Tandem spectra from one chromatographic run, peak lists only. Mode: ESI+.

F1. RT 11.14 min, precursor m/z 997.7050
strong (>30%): 997.6999
medium (5-30%): 477.3157 546.3797 560.3911 563.3497 591.3802 993.7438 994.7407
weak (<5%): 463.2977 478.3296 479.3416 539.4028 547.1910 547.3744 549.3404 558.3718 561.3931 592.3939

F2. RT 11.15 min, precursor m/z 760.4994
strong (>30%): 703.4365 758.4892 760.4975
medium (5-30%): 184.0735 241.0890 277.1086 323.1071 324.1114 419.1656 472.2056 588.3428 591.3126 643.4245 648.3661 700.4754 701.4718 757.5109 758.0115

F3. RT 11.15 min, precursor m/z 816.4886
strong (>30%): 816.4883
medium (5-30%): 295.1456 298.1805 326.1714 332.1798 344.1883 354.1708 372.1795 373.1777 390.1991 563.3577 698.4471 756.4703 757.4744 758.4761 812.4980 813.5233 814.6303

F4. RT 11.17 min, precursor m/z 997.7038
strong (>30%): 997.6997
medium (5-30%): 464.3122 477.3142 478.3187 546.3800 547.3872 558.3621 560.3891 561.3942
weak (<5%): 281.2507 304.1583 346.2340 463.2419 463.3029 549.3778 563.3559 637.4460 742.6507

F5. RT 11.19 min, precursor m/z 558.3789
strong (>30%): 558.3774
medium (5-30%): 181.1226 208.1326 236.1287 336.1438 446.2521 448.2626
weak (<5%): 163.1137 179.0687 191.1024 191.1779 257.1002 276.1179 277.1343 334.1214 366.2614 367.2141 447.2563

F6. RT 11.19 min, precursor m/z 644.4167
strong (>30%): 644.4122
medium (5-30%): 205.0837 223.0984 234.1505 256.1321 302.1362 320.1457 472.2644 477.3208 584.3895 586.4052 641.4478
weak (<5%): 177.0887 228.1379 278.1360 476.2852 534.3015 585.3903

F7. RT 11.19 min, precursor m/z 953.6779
strong (>30%): 953.6732
weak (<5%): 133.0841 189.0842 195.0458 426.3182 477.3196 478.3089 503.3849 558.3691 588.3904 591.3714 592.3917 609.2781 948.7090 949.7186 950.5994 950.7289 951.7137

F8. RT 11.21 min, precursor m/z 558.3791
strong (>30%): 558.3754
medium (5-30%): 179.0719 236.1312 334.1264 446.2532
weak (<5%): 151.0769 198.0861 208.1303 216.1001 336.1390 369.2227 390.1851 447.2529 448.2651 449.2634 502.3077 555.4628 556.5036

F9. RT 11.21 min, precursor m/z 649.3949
strong (>30%): 223.0975 646.4276 647.4281 649.3917
medium (5-30%): 165.0873 177.0913 205.0863 224.0992 262.1409 284.1484 365.1195 396.2745 434.2947 474.2902 475.2881 586.4078 590.3998 645.4212

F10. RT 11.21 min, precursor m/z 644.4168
strong (>30%): 644.4124
medium (5-30%): 205.0873 223.0951 234.1498 260.1302 262.1461 274.1400 280.1554 298.1609 472.2664 477.3189 532.2866 534.3018 584.3864 586.4023 587.4108 641.4492 642.4534

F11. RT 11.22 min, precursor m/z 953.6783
strong (>30%): 953.6730
medium (5-30%): 591.3817 949.7198 950.7231
weak (<5%): 153.0540 343.1975 430.2560 452.2209 468.3420 529.2394 558.3779 560.3931 563.3470 644.4167 895.5112 949.6562 951.5751 951.6234

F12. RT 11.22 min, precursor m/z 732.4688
strong (>30%): 732.4659
medium (5-30%): 184.0804 258.1463 262.1876 270.1484 272.1522 276.1517 283.1522 285.1654 288.1577 304.1523 306.1693 347.1711 447.2506 535.2664 612.4272 672.4437 730.4482

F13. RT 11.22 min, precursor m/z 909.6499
strong (>30%): 909.6465
medium (5-30%): 558.3914 906.7057 907.5972
weak (<5%): 179.1435 341.1979 365.1874 369.1921 398.3967 404.2020 450.2031 457.3561 517.3364 782.5025 891.5133 905.7008 906.6389 907.5101

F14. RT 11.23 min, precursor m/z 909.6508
strong (>30%): 909.6481
weak (<5%): 133.0851 184.0771 197.0752 255.1806 408.1767 456.2358 477.3221 558.3568 563.3538 566.2906 617.8751 644.4550 905.6925 906.5698 906.7048 907.6043 907.7210

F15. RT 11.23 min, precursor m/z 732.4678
strong (>30%): 730.4488 732.4666
medium (5-30%): 242.1530 260.1634 262.1880 270.1519 288.1596 300.1564 306.1694 390.1881 500.2950 535.2673 536.2736 560.3121 612.4179 672.4482 673.4380 687.3870

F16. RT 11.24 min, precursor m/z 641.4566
strong (>30%): 234.1492 262.1462 278.1400 280.1539 340.1728 474.2766 477.3190 478.3242 532.2816 584.3873 586.4085 639.4334 641.4510
medium (5-30%): 232.1335 298.1677 360.1435 472.2621 580.4234

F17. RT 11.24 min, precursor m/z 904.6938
strong (>30%): 904.6893
medium (5-30%): 109.1019 133.0852 156.0743 211.2195 257.1960 340.1916 352.1863 477.3140 478.3230 609.2492 843.5445 845.5118 888.6607 889.6661 901.5881 902.5168 902.6103

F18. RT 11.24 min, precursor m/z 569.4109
strong (>30%): 181.0481 207.0643 253.0702 309.1336 327.1428
medium (5-30%): 135.0449 135.0823 161.0623 163.0745 175.1152 189.0552 191.0723 209.0819 235.0588 255.0796 271.0813 328.1454 439.2574

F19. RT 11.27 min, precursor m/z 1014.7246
strong (>30%): 560.3917
medium (5-30%): 477.3185 478.3218 558.3765 559.3795 561.3959 562.3944 563.3560 564.3578
weak (<5%): 197.0798 500.3687 563.4178

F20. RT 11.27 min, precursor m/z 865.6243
strong (>30%): 865.6210
medium (5-30%): 411.3446 477.3204 478.3209
weak (<5%): 151.0712 184.0728 310.1252 412.3463 412.4265 415.1613 479.3346 517.2467 550.7518 676.4528 861.6653 862.6679 863.4921 863.5701

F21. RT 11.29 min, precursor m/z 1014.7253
strong (>30%): 560.3922 561.3965
medium (5-30%): 477.3168 478.3215 558.3773 559.3804 562.3977 563.3551
weak (<5%): 254.1394 448.2677 498.3498 500.3701 564.3589

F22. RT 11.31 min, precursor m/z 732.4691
strong (>30%): 732.4644
medium (5-30%): 184.0751 242.1488 244.1792 260.1648 270.1516 306.1657 324.1789 377.1655 389.2517 417.2264 500.2989 612.4227 620.3332 671.4543 672.4469 728.4909 730.4472

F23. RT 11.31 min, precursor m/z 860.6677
strong (>30%): 477.3156 858.5292 860.6633
medium (5-30%): 133.0853 134.0964 169.1969 184.0722 244.1388 324.1638 474.3450 506.8340 560.3909 575.4085 619.8882 688.4196 742.4846 798.5068 857.5339

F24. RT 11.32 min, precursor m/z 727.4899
strong (>30%): 361.2138 388.2453 727.4855
medium (5-30%): 146.1178 155.1141 288.1630 288.1935 293.1763 304.1495 315.2070 316.1973 362.2115 477.3219 500.2841 503.3239 555.3386 671.4625 672.4385

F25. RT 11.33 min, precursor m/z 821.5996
strong (>30%): 821.5945
weak (<5%): 174.1216 184.0715 185.0530 204.1658 259.1866 314.1753 359.1035 438.2848 474.3640 586.4670 806.9692 817.5253 817.6237 818.0505 818.5023 818.6608 819.5057

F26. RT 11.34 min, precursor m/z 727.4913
strong (>30%): 388.2432 727.4869
medium (5-30%): 146.1163 276.1283 343.1960 361.2156 379.2077 381.2263 389.2522 449.2951 551.3663 572.3973 610.4321 664.4930 671.4575 672.4408 724.4225 725.5010

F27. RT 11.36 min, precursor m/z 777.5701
strong (>30%): 777.5688
medium (5-30%): 391.2817 392.2819 393.2986 413.2658
weak (<5%): 184.0762 189.0142 301.1419 302.2017 311.2479 371.3304 389.2449 414.2723 613.4773 773.5040 773.6114 774.6119 775.5229

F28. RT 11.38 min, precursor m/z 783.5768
strong (>30%): 393.2978 413.2667
medium (5-30%): 301.1405 391.2812 394.3022 414.2691 780.5804
weak (<5%): 184.0734 189.0148 208.1437 281.1724 392.2917 395.3071 415.2727 779.5813 781.5817

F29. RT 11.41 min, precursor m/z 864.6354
strong (>30%): 474.3552 475.3576 477.3194
medium (5-30%): 362.2321 413.2651 472.3394 476.3614 478.3206
weak (<5%): 149.0207 171.0663 365.1905 414.2708 417.2978 473.3463 479.3271

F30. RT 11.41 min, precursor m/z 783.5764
strong (>30%): 391.2828 413.2673
medium (5-30%): 301.1410 392.2857 393.2931 414.2704 415.2717
weak (<5%): 189.0148 279.1559

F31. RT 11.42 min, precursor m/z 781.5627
strong (>30%): 391.2831 413.2675
medium (5-30%): 301.1418 392.2853 414.2697
weak (<5%): 189.0150 279.1555 302.1456 393.2888 415.2728

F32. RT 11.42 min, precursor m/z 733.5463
strong (>30%): 733.5432
medium (5-30%): 731.4796
weak (<5%): 177.0073 184.0696 203.1756 298.1402 306.1714 337.1685 352.1706 474.3820 485.2423 535.2726 671.4546 729.5902 730.4459 730.5361 730.5857 731.5683

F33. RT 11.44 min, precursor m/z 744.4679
strong (>30%): 318.1682 744.4651
medium (5-30%): 254.1516 272.1638 282.1443 291.1634 300.1598 319.1711 336.1828 375.3096 379.2213 491.3459 572.3177 625.4440 632.3397 684.4479 685.4668 686.4793

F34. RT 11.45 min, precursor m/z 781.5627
strong (>30%): 391.2819 413.2666
medium (5-30%): 301.1407 392.2844 414.2702 415.2711
weak (<5%): 146.1181 171.0054 189.0178 279.1560 393.2883 779.5817

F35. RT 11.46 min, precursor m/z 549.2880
strong (>30%): 202.1232 248.1263 266.1395 549.2867
medium (5-30%): 147.0415 159.1168 174.1277 175.1101 176.1178 220.1343 249.1328 267.1378 435.2582 436.2552 447.2155 461.2354 517.2573 521.2908

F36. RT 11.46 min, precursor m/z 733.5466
strong (>30%): 733.5443
medium (5-30%): 292.1498 731.4828
weak (<5%): 156.1415 158.1059 185.1046 228.1382 228.1814 274.1361 305.1543 313.3454 391.2798 445.2662 476.1856 535.2664 672.4429 672.5588 731.6057

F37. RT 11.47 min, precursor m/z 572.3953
strong (>30%): 572.3931
medium (5-30%): 202.1236 220.1338 248.1289 266.1393 400.2461 460.2691 512.3699
weak (<5%): 174.1277 175.1121 230.1161 249.1326 288.1225 317.1735 348.1407 401.2504 461.2707 513.3762

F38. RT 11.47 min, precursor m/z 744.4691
strong (>30%): 744.4654
medium (5-30%): 254.1545 267.1677 272.1652 300.1588 318.1695 336.1802 379.2240 491.3519 572.3175 624.4254 663.4950 684.4426 685.4693 686.4692
weak (<5%): 290.1714 512.2990 625.4302

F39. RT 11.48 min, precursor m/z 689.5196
strong (>30%): 689.5164
medium (5-30%): 686.4661
weak (<5%): 133.0989 144.0822 234.8446 266.1360 282.2813 295.0806 335.2320 355.2362 360.2203 392.1770 485.8644 502.2555 535.2715 544.3207 574.3346 687.4649

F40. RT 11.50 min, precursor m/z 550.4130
strong (>30%): 202.1224 248.1279 266.1385
medium (5-30%): 174.1273 175.1117 193.1235 203.1241 220.1328 221.1187 230.1163 249.1299 267.1418 378.2629 379.2685 548.3959
weak (<5%): 119.0495 147.1168 225.1197

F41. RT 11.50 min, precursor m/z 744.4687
strong (>30%): 744.4664
medium (5-30%): 254.1515 272.1639 273.1481 283.1465 300.1614 318.1713 336.1775 379.2219 400.1653 491.3512 572.3179 624.4188 625.4417 632.3409 684.4401 685.4747 686.4711

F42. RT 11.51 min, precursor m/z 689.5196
strong (>30%): 689.5161
medium (5-30%): 687.4629
weak (<5%): 127.0745 137.1030 146.1161 151.0713 261.1694 289.1503 335.2032 348.1826 354.3410 355.3038 356.2003 521.3088 631.4077 685.5294 686.4608 687.3541

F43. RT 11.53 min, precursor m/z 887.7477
strong (>30%): 248.1288 266.1392 378.2641 490.3889
medium (5-30%): 202.1220 220.1342 230.1193 249.1325 267.1417 379.2658 491.3912 550.4100 609.2684
weak (<5%): 174.1310 175.1098 203.1263 608.2623 610.2689

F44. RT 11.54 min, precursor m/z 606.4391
strong (>30%): 276.1595 606.4357
medium (5-30%): 189.1274 190.1237 217.1222 235.1310 258.1493 277.1625 294.1681 322.1621 323.1681 336.1809 364.1754 382.1837 434.2909 604.3357
weak (<5%): 149.0953 266.1412

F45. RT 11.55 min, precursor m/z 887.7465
strong (>30%): 248.1296 266.1396 267.1402 378.2629 490.3893 609.2680
medium (5-30%): 230.1206 249.1333 486.3658 487.3599 549.2447 551.4166 591.2676 608.2625 610.2739 611.2747 883.5869 884.5916

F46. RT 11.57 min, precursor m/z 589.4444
strong (>30%): 589.4443
medium (5-30%): 107.0882 109.1024 123.0336 124.0854 191.1741 213.1258 222.1127 296.2495 315.1484 319.2436 338.2285 361.2330 487.3553 523.2545 574.4775 575.5430 587.4202

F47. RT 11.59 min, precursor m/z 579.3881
strong (>30%): 579.3855
medium (5-30%): 191.1801 467.2569 561.4733 576.4265 577.3712
weak (<5%): 123.1152 169.1194 175.1493 192.0990 249.1018 267.1406 269.0183 409.1786 465.2374 515.3681 520.4191 567.5168

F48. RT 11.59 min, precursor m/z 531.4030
strong (>30%): 531.4003
medium (5-30%): 140.9884 152.0727 177.0569 269.2075 357.2219 374.4258 377.3272 448.1201 528.3968 529.3672 529.4573
weak (<5%): 108.0807 121.0999 188.1075 201.0242 247.8698 275.1680

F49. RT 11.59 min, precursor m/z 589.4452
strong (>30%): 589.4424
medium (5-30%): 123.1174 124.0903 275.1602 361.2353 586.4116 586.4965 587.4243 587.5797
weak (<5%): 77.9681 115.0600 138.1034 191.1812 227.2419 255.1809 277.1920 281.1447 571.4751

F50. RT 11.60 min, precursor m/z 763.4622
strong (>30%): 763.4608
medium (5-30%): 259.0955 265.1051 277.1077 278.1034 282.2798 283.1156 287.0921 293.1685 323.1131 339.1779 380.1788 586.5347 703.4407 704.4402 705.4540 760.4956 761.4997

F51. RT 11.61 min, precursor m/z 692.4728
strong (>30%): 692.4698
medium (5-30%): 284.1474 498.3427 520.3220 632.4464 633.4471 689.4995 690.5178
weak (<5%): 182.0825 256.1523 308.1460 450.2812 451.2740 521.3284 536.2689 632.5002 689.3730 690.3710

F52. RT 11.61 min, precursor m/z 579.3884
strong (>30%): 577.3696 579.3859
medium (5-30%): 137.1350 281.2429 465.2429 466.2471 467.2584 558.5964
weak (<5%): 191.1519 272.1784 291.2317 295.2205 353.1131 465.3406 552.6623 576.3250 576.4304 577.4933

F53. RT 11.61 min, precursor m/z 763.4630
strong (>30%): 763.4597
medium (5-30%): 237.1125 259.0967 265.1051 277.1061 281.1012 283.1170 305.1022 323.1109 325.1284 339.1785 586.5427 700.4747 703.4372 704.4424 705.4566 760.4986 761.5021

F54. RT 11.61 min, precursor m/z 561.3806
strong (>30%): 558.4418 559.3948 561.3756
medium (5-30%): 161.1326 237.1101 557.4415 558.6050 559.4441
weak (<5%): 137.1310 149.1317 175.1453 191.1768 238.1138 271.2335 305.1737 317.2013 325.2103 558.5281

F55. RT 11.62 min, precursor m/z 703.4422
strong (>30%): 703.4402
medium (5-30%): 146.1112 277.1081 323.1101 419.1700 476.2285 517.3622 531.2910 532.3060 533.3093 535.2316 590.3746 591.3122 591.3762 643.4161 699.4763 700.4821 701.5059

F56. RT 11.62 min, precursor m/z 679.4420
strong (>30%): 677.4224 677.4938 679.4354
medium (5-30%): 205.0842 207.1014 235.0959 239.0938 279.0869 305.1038 320.1421 381.2747 388.2510 423.2821 477.3152 507.3502 565.3041 566.2954 637.4732

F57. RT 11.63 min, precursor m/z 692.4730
strong (>30%): 692.4703
medium (5-30%): 182.0794 211.0611 228.0865 256.1524 260.2344 284.1501 386.2127 498.3454 520.3203 580.3482 632.4523 633.4498 689.5118
weak (<5%): 302.1602 368.2779 450.2837 521.3275

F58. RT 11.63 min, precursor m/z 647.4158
strong (>30%): 647.4142
medium (5-30%): 179.1063 193.1239 235.1316 236.1372 263.1270 281.1386 282.1386 645.4724 645.4890
weak (<5%): 189.1299 189.1613 475.2668 549.4738 587.3946 588.3923 644.4639 645.4553

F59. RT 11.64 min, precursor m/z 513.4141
strong (>30%): 513.4119
medium (5-30%): 511.3597
weak (<5%): 109.1005 134.1080 163.1414 165.0967 215.0509 215.1839 239.9865 296.2295 301.2067 417.3307 472.2485 496.4556 510.4919 511.2480 511.9089

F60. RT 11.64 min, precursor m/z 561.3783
strong (>30%): 558.4411 559.3906 561.3799
medium (5-30%): 123.1161 127.1507 149.1330 191.1753 235.1265 235.2043 236.2414 237.1110 281.1366 333.2033 345.1837 348.3613 463.3844 541.4318 559.4378

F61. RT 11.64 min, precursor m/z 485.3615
strong (>30%): 485.3601
medium (5-30%): 149.0575 195.0633 213.0762 483.3682
weak (<5%): 135.1142 157.0971 171.1194 181.0842 183.1130 203.1776 214.0761 219.1773 231.1333 374.2318 482.4667 482.8267 483.5280

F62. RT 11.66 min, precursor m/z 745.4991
strong (>30%): 745.4971
medium (5-30%): 249.1584 250.1458 277.1549 283.1187 295.1636 300.1588 318.1727 399.2206 491.3463 551.3612 552.3732 573.3433 663.4939 685.4755 686.4811 742.6235 743.4755

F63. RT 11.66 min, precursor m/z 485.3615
strong (>30%): 485.3596
medium (5-30%): 149.0583 188.1128 213.0675 227.0860 284.2930 311.2935 423.3227 483.3478 483.4669
weak (<5%): 483.5244

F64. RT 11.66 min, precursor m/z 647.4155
strong (>30%): 647.4128
medium (5-30%): 175.1458 181.0840 191.1751 235.1326 262.1376 263.1258 280.1411 281.1375 380.2073 391.2565 416.2400 475.2639 588.4100 608.4343 629.4771 630.6183 645.4813

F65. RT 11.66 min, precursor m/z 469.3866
strong (>30%): 469.3864
weak (<5%): 95.0875 139.0701 174.1453 213.0820 391.0227 453.3546 466.3685 467.3090 467.3872

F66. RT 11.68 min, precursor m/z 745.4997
strong (>30%): 685.4742 745.4967
medium (5-30%): 249.1585 277.1530 295.1627 318.1668 379.2205 439.2469 491.3458 551.3639 574.3483 663.4905 664.4954 686.4756 741.4902
weak (<5%): 417.2353 626.4482 742.4036

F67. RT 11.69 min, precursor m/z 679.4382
strong (>30%): 677.4219 677.4951 679.4402
medium (5-30%): 215.0688 217.0862 233.0801 235.0946 261.0771 279.0867 505.2720 617.4007 618.4053
weak (<5%): 195.0997 239.0884 251.0905 281.0948 297.0971 561.3406

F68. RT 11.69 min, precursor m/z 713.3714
strong (>30%): 535.2697 713.3679
medium (5-30%): 109.1043 237.1480 240.1189 262.2542 319.2057 365.1930 497.4041 534.2446 685.3619 696.5440 706.4798 709.6212 710.4980 710.5895 711.4794 711.6015

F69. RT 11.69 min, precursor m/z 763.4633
strong (>30%): 265.1086 283.1158 293.1709 323.1097 760.4993 760.5924 761.4952 763.4595
medium (5-30%): 133.0873 219.1030 221.1133 281.1001 287.0895 305.1011 362.1588 379.2320 700.4715 761.5912

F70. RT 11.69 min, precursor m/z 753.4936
strong (>30%): 753.4896
medium (5-30%): 105.0845 166.0658 173.0996 184.0721 205.1389 233.1498 321.1523 342.1333 477.1664 485.2329 511.2718 589.2928 696.5048 697.4999 709.5012 750.5141 751.4870

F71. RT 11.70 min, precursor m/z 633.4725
strong (>30%): 577.4593 633.4691
medium (5-30%): 177.0541 223.1452 269.1492 353.2069 381.2749 561.2835 578.4623 593.2736 631.4569
weak (<5%): 200.1008 335.2644 345.2390 423.2847 465.3280 520.2889 563.2996

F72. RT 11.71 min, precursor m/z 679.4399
strong (>30%): 677.4238 677.4955 679.4373
medium (5-30%): 189.0904 233.0799 237.0749 239.0906 261.0719 279.0862 280.0894 297.0980 505.2778 565.2988 567.3120 617.3991 618.4014 619.4100 676.4643

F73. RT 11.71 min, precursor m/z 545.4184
strong (>30%): 545.4164
medium (5-30%): 189.1608 275.1989 291.1931 543.3915
weak (<5%): 121.0670 127.0498 133.1043 136.1215 142.0570 247.8352 273.1440 293.1336 307.1100 319.1738 340.1541 419.2642 420.2736

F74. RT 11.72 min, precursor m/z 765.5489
strong (>30%): 765.5474
medium (5-30%): 247.0997 265.1049 269.0671 281.1042 283.1167 284.1190 287.0873 324.1255 389.2524 593.3239 663.4868 703.4330 705.4479 706.4402 761.4991 762.6197 763.4617

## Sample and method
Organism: Cyanobacteria
Instrument: maXis
Preparation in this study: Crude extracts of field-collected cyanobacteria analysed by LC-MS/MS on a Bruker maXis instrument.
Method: maXis LC-MS/MS
Material: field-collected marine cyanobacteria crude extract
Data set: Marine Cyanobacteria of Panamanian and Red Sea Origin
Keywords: cyanobacteria
